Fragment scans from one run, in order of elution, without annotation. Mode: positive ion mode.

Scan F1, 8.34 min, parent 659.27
105.54 51
149.05 54
266.89 51
335.85 49
343.02 50
361.86 58
363.98 60
400.21 54
401.21 50
411.21 48
438.84 51
460.19 57
512.60 75
526.78 48
530.76 51
538.05 70
550.79 46
576.09 47
583.24 49
592.76 49
601.32 53
619.53 49
621.01 60
638.29 76
659.12 47
659.27 999
659.47 47
659.61 50

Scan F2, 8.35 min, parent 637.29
186.54 117
214.91 102
276.17 110
288.91 123
295.13 96
314.18 98
316.14 100
317.27 112
342.06 106
390.85 102
393.08 212
394.09 121
397.26 94
413.23 108
431.13 115
454.21 92
494.84 114
509.33 100
525.17 192
543.78 160
556.70 104
566.76 115
569.26 115
572.66 102
581.23 999
582.23 223
637.29 233
637.47 154

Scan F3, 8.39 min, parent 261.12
56.12 266
88.68 186
99.55 190
105.00 197
107.79 204
111.00 193
117.89 211
128.83 182
129.98 230
130.06 255
134.94 204
146.05 215
147.07 729
148.06 248
148.95 186
150.10 244
158.06 434
162.17 197
175.06 999
176.06 507
185.04 233
189.07 565
199.91 306
217.93 306
236.89 190
236.94 248
248.12 186
261.16 856

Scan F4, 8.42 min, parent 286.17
56.96 83
57.11 75
62.46 80
70.07 76
102.98 89
121.24 74
124.91 83
126.11 82
128.19 75
129.09 93
133.26 76
138.14 74
146.06 178
147.06 135
161.04 79
174.02 89
174.05 144
174.07 76
175.06 550
176.06 147
186.05 999
188.06 447
189.07 135
201.07 79
202.08 117
245.16 129
256.03 78
286.17 912

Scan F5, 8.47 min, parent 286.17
55.30 99
95.43 95
109.73 98
132.08 96
134.10 99
146.05 399
148.08 113
154.93 101
160.35 98
162.05 148
171.48 101
174.05 219
175.06 990
176.06 252
178.98 108
185.59 93
186.05 999
187.05 202
188.06 476
189.07 200
200.06 219
201.07 96
202.08 150
214.08 163
215.44 105
279.56 123
284.16 119
286.17 817

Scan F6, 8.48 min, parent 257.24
47.57 83
68.37 79
69.98 131
79.66 74
95.09 80
95.56 85
103.52 76
109.10 97
111.02 100
119.07 77
129.05 97
134.94 80
139.03 85
146.06 85
147.06 89
147.76 97
148.97 88
164.02 108
173.77 77
174.05 83
175.06 999
176.07 99
189.07 210
192.06 80
202.08 80
214.09 74
223.08 83
236.66 97

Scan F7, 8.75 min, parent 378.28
47.92 300
52.37 442
99.11 382
112.02 535
194.60 284
199.01 306
211.64 306
222.91 300
223.04 513
236.14 322
245.15 999
245.65 284
254.15 617
257.98 300
267.26 846
270.07 333
284.84 339
290.89 475
291.20 328
298.21 295
309.20 333
310.92 349
318.89 333
325.76 344
333.98 311
340.85 322
357.23 306
378.28 410

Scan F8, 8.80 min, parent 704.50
95.08 94
97.10 101
115.40 114
125.13 124
164.00 101
221.11 104
226.94 184
282.27 94
313.88 94
320.90 92
337.15 97
362.92 92
398.87 94
430.94 116
494.77 126
504.70 90
531.42 92
532.31 95
562.34 118
563.49 999
564.49 680
565.50 539
565.99 92
655.41 92
664.40 111
667.35 101
701.45 112
704.40 130

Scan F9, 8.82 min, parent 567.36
52.39 98
89.22 75
106.95 85
110.36 101
116.68 84
142.29 91
149.09 84
158.96 162
226.95 236
258.05 75
258.32 96
273.65 78
277.17 999
278.18 140
279.18 190
312.17 75
313.17 203
326.14 75
327.15 516
327.83 77
328.16 323
329.16 181
380.89 82
399.26 87
402.82 93
404.80 107
500.12 88
567.35 113

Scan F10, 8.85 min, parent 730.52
46.14 62
92.47 61
97.10 65
109.10 137
121.61 57
124.85 71
137.13 60
158.96 59
163.95 72
249.22 62
264.92 67
265.25 100
266.25 63
301.21 62
309.31 63
325.27 64
371.15 60
470.13 59
577.23 61
585.45 59
589.50 999
590.50 536
591.51 271
592.53 87
612.72 66
664.95 70
727.50 66
728.50 89

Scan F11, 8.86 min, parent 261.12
53.53 95
60.18 122
61.84 94
68.87 125
70.89 97
75.17 97
75.84 112
76.94 105
92.80 105
96.58 102
113.08 104
127.00 108
131.00 136
144.09 87
147.07 168
165.99 99
175.06 999
176.06 97
176.14 92
188.07 112
189.07 117
194.90 105
219.08 90
243.69 97
247.14 95
248.12 94
261.12 138
261.16 325

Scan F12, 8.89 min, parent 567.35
56.61 34
58.04 36
118.99 38
121.88 41
128.41 37
150.63 34
158.95 57
180.02 33
182.32 35
184.99 38
226.94 135
227.28 45
234.77 38
277.17 999
278.18 200
279.18 204
280.18 55
289.00 36
313.17 154
326.15 48
327.15 550
328.15 187
329.16 142
368.10 39
412.81 33
458.85 37
551.77 43
567.36 44

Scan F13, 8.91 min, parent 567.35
58.84 32
92.07 48
140.04 35
157.08 44
158.01 36
171.43 35
174.66 37
191.55 39
206.13 34
212.57 32
226.95 83
236.35 36
252.11 47
267.07 36
277.17 999
278.17 191
279.19 174
280.19 44
313.17 61
322.86 38
326.07 35
327.15 434
328.15 45
329.16 87
331.17 45
390.84 68
468.17 34
550.67 39

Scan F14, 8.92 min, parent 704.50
93.16 102
168.12 102
226.94 197
233.22 88
239.23 149
282.28 102
294.94 105
299.26 95
321.27 94
342.26 108
362.92 124
365.45 92
445.12 102
472.83 94
535.86 92
563.33 89
563.49 999
564.49 616
565.51 208
567.11 97
582.75 92
610.27 111
610.75 97
657.41 89
670.94 86
679.36 91
683.46 92
701.90 100

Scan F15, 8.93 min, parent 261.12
46.54 118
67.00 135
73.31 165
75.86 125
78.58 115
98.14 135
101.71 128
108.06 140
133.05 128
134.05 128
136.59 133
137.10 135
142.93 130
143.85 115
144.38 128
146.05 370
153.55 183
157.05 120
175.06 999
176.06 333
177.07 125
186.05 118
188.06 328
200.07 140
218.09 180
247.12 143
261.12 213
261.16 158

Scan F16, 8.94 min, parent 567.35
56.77 52
60.84 52
102.57 65
161.00 62
163.69 54
164.55 55
179.29 53
180.94 54
181.97 59
226.94 239
232.77 56
272.54 62
277.03 49
277.17 999
278.17 254
279.18 52
294.64 50
313.20 63
326.90 56
327.15 683
328.15 169
328.53 61
363.16 51
390.84 52
438.79 56
443.09 74
470.48 56
567.35 137

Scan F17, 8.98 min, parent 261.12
61.27 93
61.28 95
69.62 97
74.00 123
84.80 110
98.97 121
101.67 128
110.60 93
118.07 123
118.64 91
147.06 206
149.13 97
159.09 104
170.06 106
172.07 102
174.05 104
175.06 999
176.06 182
176.52 110
177.06 102
179.25 98
184.07 91
188.04 104
188.06 200
189.07 93
248.12 100
258.12 102
261.16 143

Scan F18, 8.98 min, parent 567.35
45.69 68
60.78 86
81.91 63
88.67 61
158.96 129
163.85 70
177.55 64
226.94 105
256.85 61
257.29 71
266.04 61
267.83 61
277.17 999
278.17 282
279.18 206
280.04 66
286.17 63
296.05 61
300.63 65
313.18 80
327.15 576
328.15 101
329.16 210
330.17 94
390.84 110
565.11 68
565.33 66
567.35 90

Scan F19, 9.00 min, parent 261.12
55.66 106
69.19 112
75.13 154
86.32 112
92.39 106
92.55 131
96.79 121
98.98 117
110.49 131
115.99 119
116.04 108
119.06 108
121.02 146
127.71 139
128.28 127
131.00 129
146.06 117
146.68 106
147.06 289
150.58 129
161.04 106
167.80 106
175.06 999
188.07 154
235.94 125
248.12 123
261.12 114
261.16 308

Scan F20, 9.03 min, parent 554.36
98.65 56
133.08 53
166.08 67
172.45 82
177.12 77
188.10 100
210.10 67
210.61 92
226.94 56
253.87 62
276.58 60
282.95 100
288.14 59
369.05 58
372.11 66
410.85 54
418.87 71
419.22 56
426.13 66
442.80 67
459.18 66
464.80 55
466.85 55
470.79 75
488.28 54
551.34 60
554.26 84
554.36 999

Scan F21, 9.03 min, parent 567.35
49.20 55
50.90 62
88.33 52
93.73 53
110.40 51
158.96 89
169.53 55
187.34 57
202.50 52
224.59 60
226.94 187
233.42 68
236.29 57
277.17 999
277.32 60
278.11 69
278.17 289
279.18 96
311.28 53
313.17 98
327.15 541
328.15 85
329.17 168
359.21 55
439.84 59
532.35 208
547.31 52
567.35 81

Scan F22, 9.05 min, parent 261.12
55.37 115
64.06 140
64.41 168
67.19 126
86.17 113
94.94 152
98.52 113
102.86 126
127.96 128
131.00 111
145.72 120
145.97 134
146.06 442
147.06 205
148.06 113
149.01 118
161.08 115
172.08 109
172.62 113
175.06 999
176.06 142
188.07 572
189.07 111
195.06 113
214.16 113
249.79 130
261.12 160
261.16 172

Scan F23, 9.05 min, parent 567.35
89.17 63
98.16 59
142.78 63
151.89 53
158.96 108
204.39 58
226.94 115
277.17 999
278.17 161
279.18 140
280.19 53
314.17 86
314.21 55
326.68 53
327.15 648
328.16 173
329.16 79
330.17 63
370.86 57
384.83 59
390.84 96
431.89 63
460.79 69
532.34 94
532.84 165
533.35 108
541.17 63
557.46 57

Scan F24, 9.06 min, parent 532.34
61.07 67
117.10 78
166.08 78
173.07 52
188.10 54
217.10 81
243.17 58
319.23 71
327.67 53
327.93 49
360.84 58
374.68 56
381.91 93
395.21 74
402.18 57
419.22 52
463.19 62
465.75 65
466.21 67
498.41 58
508.82 58
512.18 63
530.31 57
530.39 53
532.26 67
532.34 999
532.42 53
532.50 53

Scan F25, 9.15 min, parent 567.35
45.76 47
58.60 43
109.10 42
111.24 48
130.57 48
169.16 51
170.83 59
179.06 48
183.17 45
208.76 51
226.95 112
235.77 41
248.66 41
255.99 41
275.88 43
277.17 999
277.22 42
278.17 193
285.27 60
289.13 42
306.53 51
312.10 43
313.17 55
322.87 51
327.15 356
328.15 171
565.29 61
567.36 63

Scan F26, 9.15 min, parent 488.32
110.21 51
173.08 52
200.86 63
239.15 55
271.04 59
283.68 68
284.15 60
285.27 62
286.18 59
313.26 76
322.25 55
322.76 74
330.89 58
331.26 117
334.24 62
336.22 75
341.22 165
350.89 87
359.25 70
376.88 74
378.25 51
395.38 54
398.87 52
447.25 71
486.28 52
488.20 66
488.32 999
488.38 75

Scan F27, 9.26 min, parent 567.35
75.22 87
87.83 101
124.36 89
151.19 98
158.83 87
158.96 174
216.63 98
226.94 337
231.61 101
260.16 168
261.17 98
262.44 110
276.62 95
277.17 999
278.17 125
279.18 143
280.19 98
286.17 111
313.17 168
314.18 146
327.15 218
328.15 135
329.17 197
386.81 90
390.84 116
492.79 90
534.29 89
564.38 90

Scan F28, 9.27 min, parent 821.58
78.74 102
99.08 122
226.95 109
330.92 111
349.14 122
397.12 113
443.84 104
449.64 117
477.19 120
477.31 100
499.30 97
566.30 117
584.75 115
593.78 115
647.74 148
652.70 117
653.73 133
682.69 124
699.16 137
702.70 113
704.64 113
709.62 124
710.73 126
720.68 104
737.40 102
746.70 140
819.49 135
821.57 999

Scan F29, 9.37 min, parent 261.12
45.13 116
52.47 101
58.34 142
65.00 94
132.00 109
142.67 101
146.06 112
147.06 92
148.66 99
162.04 97
174.05 116
174.89 96
175.06 999
175.11 99
176.06 156
180.63 96
181.23 146
182.31 101
187.54 122
188.06 193
190.08 124
199.06 111
217.86 112
218.36 94
221.62 116
259.12 97
261.12 105
261.16 214

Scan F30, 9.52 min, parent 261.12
45.75 123
48.48 104
65.27 107
77.26 105
81.44 86
83.78 102
99.44 105
117.75 92
118.58 132
129.06 86
134.51 123
146.05 115
147.06 105
172.93 92
174.53 96
175.06 999
176.06 117
182.60 96
188.07 316
201.10 100
218.11 88
218.83 109
230.08 92
245.11 86
248.12 102
261.06 88
261.13 167
261.16 391

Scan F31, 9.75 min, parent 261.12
50.65 133
59.66 164
61.45 159
111.58 185
119.06 122
142.05 140
144.08 146
147.06 377
148.07 148
158.05 135
175.06 999
176.06 406
177.07 174
187.05 125
188.06 146
189.07 151
207.10 148
211.87 148
225.04 177
230.32 148
243.10 156
244.50 133
247.12 166
247.93 164
249.13 151
259.19 125
261.12 232
261.16 354

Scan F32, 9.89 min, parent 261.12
65.11 113
71.46 115
72.56 113
83.45 113
85.08 109
87.04 119
94.88 107
122.77 135
131.99 95
132.04 97
132.96 105
133.12 131
144.61 115
147.06 202
161.44 129
164.78 97
168.06 107
171.60 139
172.74 105
173.69 123
175.06 999
189.07 105
201.10 115
231.68 107
232.11 111
259.10 107
261.13 256
261.17 228

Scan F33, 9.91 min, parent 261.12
49.34 143
49.76 150
51.93 115
59.70 126
73.75 129
81.21 122
90.03 126
102.41 192
104.05 136
109.15 143
118.46 126
147.07 180
148.07 131
174.05 122
175.06 999
175.19 110
177.06 119
178.15 147
186.05 129
188.06 241
189.07 126
204.16 161
219.38 119
243.15 129
245.11 112
246.12 131
261.12 328
261.16 459

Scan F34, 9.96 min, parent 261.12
64.77 105
86.61 122
100.04 124
111.79 148
118.81 139
119.07 103
127.49 118
140.65 99
146.06 141
147.06 154
148.03 101
148.07 105
162.99 122
175.06 999
176.06 189
186.05 122
188.06 407
202.08 126
206.85 141
218.10 124
229.55 114
238.02 109
246.11 116
248.14 156
249.13 114
249.64 99
261.12 184
261.16 257

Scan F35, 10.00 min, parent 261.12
61.32 154
84.60 185
113.47 162
116.47 159
118.06 140
122.92 143
125.21 178
146.05 196
158.17 140
159.07 143
170.46 162
175.06 999
176.07 519
179.45 148
182.58 175
186.05 138
187.05 183
189.07 159
190.08 148
191.48 138
222.68 148
234.10 167
245.12 170
247.11 167
248.99 162
258.22 143
261.12 548
261.16 300

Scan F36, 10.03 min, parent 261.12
51.21 134
53.39 170
57.93 125
121.30 123
122.59 107
127.20 116
134.03 143
141.20 110
146.05 383
147.06 175
148.89 134
149.11 130
167.43 137
167.46 137
173.23 150
175.06 999
176.06 195
188.07 213
189.07 114
202.06 168
232.11 152
236.54 152
245.12 146
246.10 119
248.12 397
256.96 119
261.13 421
261.16 110

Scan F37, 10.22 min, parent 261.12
51.41 99
55.07 110
107.79 122
108.42 120
119.74 89
122.66 100
124.90 139
141.72 104
145.53 97
147.06 205
154.58 133
171.10 145
174.80 95
175.06 999
175.62 83
176.06 238
188.07 130
189.07 191
200.12 118
205.75 89
207.09 97
232.42 139
233.11 87
234.10 83
246.09 102
246.11 100
261.13 483
261.16 164

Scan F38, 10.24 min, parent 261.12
92.40 219
99.31 154
114.88 162
121.59 159
130.06 145
131.67 123
133.05 145
134.05 189
159.04 126
162.04 151
167.97 148
170.46 132
173.08 181
175.06 999
188.07 222
199.93 178
200.11 189
220.96 192
221.13 198
240.01 181
244.08 140
244.11 189
246.11 167
248.12 165
248.95 148
255.83 154
261.12 302
261.16 162

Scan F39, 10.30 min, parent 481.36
56.74 65
117.84 96
156.03 70
209.18 83
215.08 76
226.91 67
227.61 67
230.92 90
239.14 76
244.01 86
246.78 73
256.02 89
263.19 258
264.20 76
280.07 74
312.16 160
313.17 596
315.17 85
324.85 87
344.83 89
362.84 74
435.24 73
436.20 65
440.13 73
440.21 74
468.05 71
481.24 116
481.36 999

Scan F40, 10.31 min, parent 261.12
45.47 208
75.97 238
92.92 212
94.04 280
118.06 208
118.51 263
131.96 263
142.98 204
145.79 234
148.07 234
162.05 497
170.42 246
172.11 251
174.05 238
175.06 999
175.90 289
176.06 425
187.05 238
188.07 272
192.09 191
202.07 191
215.08 217
216.10 229
225.08 221
230.09 234
248.13 395
249.14 280
261.13 884

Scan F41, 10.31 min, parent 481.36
73.74 94
121.78 104
132.98 111
144.51 137
158.96 102
162.94 122
193.95 100
263.00 148
263.19 751
264.19 115
265.15 128
284.84 109
304.83 148
312.17 128
313.17 300
318.85 126
320.87 139
334.53 107
339.49 124
385.18 148
400.18 98
417.32 104
460.43 96
464.29 107
478.33 98
481.25 211
481.30 126
481.36 999

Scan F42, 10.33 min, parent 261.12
49.04 235
60.26 178
61.72 205
89.84 235
93.01 249
101.19 249
103.28 188
116.15 199
118.33 212
124.20 182
132.27 168
135.37 168
139.49 199
147.07 394
175.06 999
175.82 256
182.67 262
188.07 178
192.92 188
209.75 209
224.15 178
230.09 172
233.10 188
245.10 262
248.12 172
249.13 222
261.12 619
261.16 559

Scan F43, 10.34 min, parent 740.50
86.59 109
120.96 567
132.31 95
145.99 134
151.14 102
164.00 999
222.13 149
226.94 174
265.97 127
315.86 125
441.27 102
443.68 95
469.32 106
497.31 116
528.91 115
553.38 242
575.93 104
577.50 206
578.49 184
599.49 396
600.49 231
603.51 102
654.12 100
683.76 97
697.46 516
698.45 220
699.45 127
740.50 611

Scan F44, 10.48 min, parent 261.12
48.98 137
51.16 125
55.59 125
67.39 137
85.25 146
89.21 134
91.31 111
115.22 139
127.00 144
146.06 236
147.06 114
154.00 114
154.39 185
158.06 109
175.06 999
176.06 155
188.07 174
190.07 130
206.08 130
219.09 132
231.10 153
233.10 111
234.11 144
248.12 111
249.14 114
258.18 165
261.12 672
261.16 125

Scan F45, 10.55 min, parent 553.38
57.48 11
63.46 10
99.31 12
167.41 11
177.13 10
178.80 10
206.90 11
263.19 84
264.20 31
267.12 11
276.38 11
298.40 11
312.10 10
312.17 22
313.17 999
314.18 218
315.17 82
316.17 13
551.61 11
553.38 205

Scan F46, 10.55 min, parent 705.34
48.40 21
113.75 20
144.24 21
158.96 49
160.97 23
163.66 21
169.15 22
173.07 62
188.49 24
226.95 398
281.11 21
294.28 24
344.85 20
362.92 92
364.91 35
430.90 62
437.20 20
505.32 20
553.38 47
554.37 37
569.30 21
569.37 999
570.37 397
571.37 110
572.36 28
587.83 20
626.40 28
703.44 22

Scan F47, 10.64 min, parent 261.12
46.86 165
65.49 176
65.62 208
80.29 230
94.89 216
122.09 183
127.16 176
133.66 137
143.71 216
146.06 205
147.07 277
174.25 97
175.06 999
176.06 302
185.76 244
188.04 144
188.07 302
189.01 108
190.90 216
204.17 158
208.36 176
217.06 248
223.75 183
244.10 155
246.11 259
249.14 190
261.12 338
261.16 137

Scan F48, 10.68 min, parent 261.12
90.29 127
92.48 174
146.06 143
147.06 171
147.45 146
156.07 111
161.04 206
165.07 187
166.97 190
172.06 203
175.06 999
175.67 159
176.06 197
180.86 136
188.06 314
189.35 117
190.04 108
190.08 152
191.08 209
197.22 143
202.08 133
220.10 124
248.13 244
252.22 117
258.11 194
261.12 593
261.16 162
261.21 133

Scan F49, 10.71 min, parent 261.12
51.59 105
59.81 117
74.32 96
74.81 88
93.27 119
132.96 92
145.77 92
146.06 182
147.06 113
161.80 134
162.12 86
175.06 999
176.06 174
177.06 109
178.06 111
188.06 124
189.07 195
209.61 101
232.11 122
246.08 101
247.13 86
248.13 199
248.58 65
250.00 119
250.63 115
258.11 86
261.13 283
261.16 210

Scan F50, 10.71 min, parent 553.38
49.10 34
93.75 33
145.47 32
198.37 39
226.95 65
246.79 46
263.19 108
264.20 42
265.95 32
270.18 44
288.19 34
296.94 34
299.29 44
313.17 999
314.18 262
315.17 66
319.24 37
322.85 36
331.19 33
341.19 35
482.41 35
498.81 36
511.00 37
517.07 34
530.32 34
551.34 58
553.31 46
553.38 255

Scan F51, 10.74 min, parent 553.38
94.42 42
100.15 42
114.54 42
127.23 53
129.99 58
130.17 42
140.12 42
140.50 44
146.31 43
193.21 60
218.52 44
263.19 63
264.19 47
265.20 61
266.97 43
285.74 47
308.41 43
312.87 48
313.17 999
313.30 43
314.18 194
334.31 50
445.82 47
513.40 44
550.47 47
550.61 44
551.33 132
553.38 204

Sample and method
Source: Pseudomonas aeruginosa
Mass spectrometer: maXis
Strain: PAO1
Extract: crude extract
Method: maXis
Dataset: Pseudomonas aeruginosa clinic isolates crude extraction Dataset
Repository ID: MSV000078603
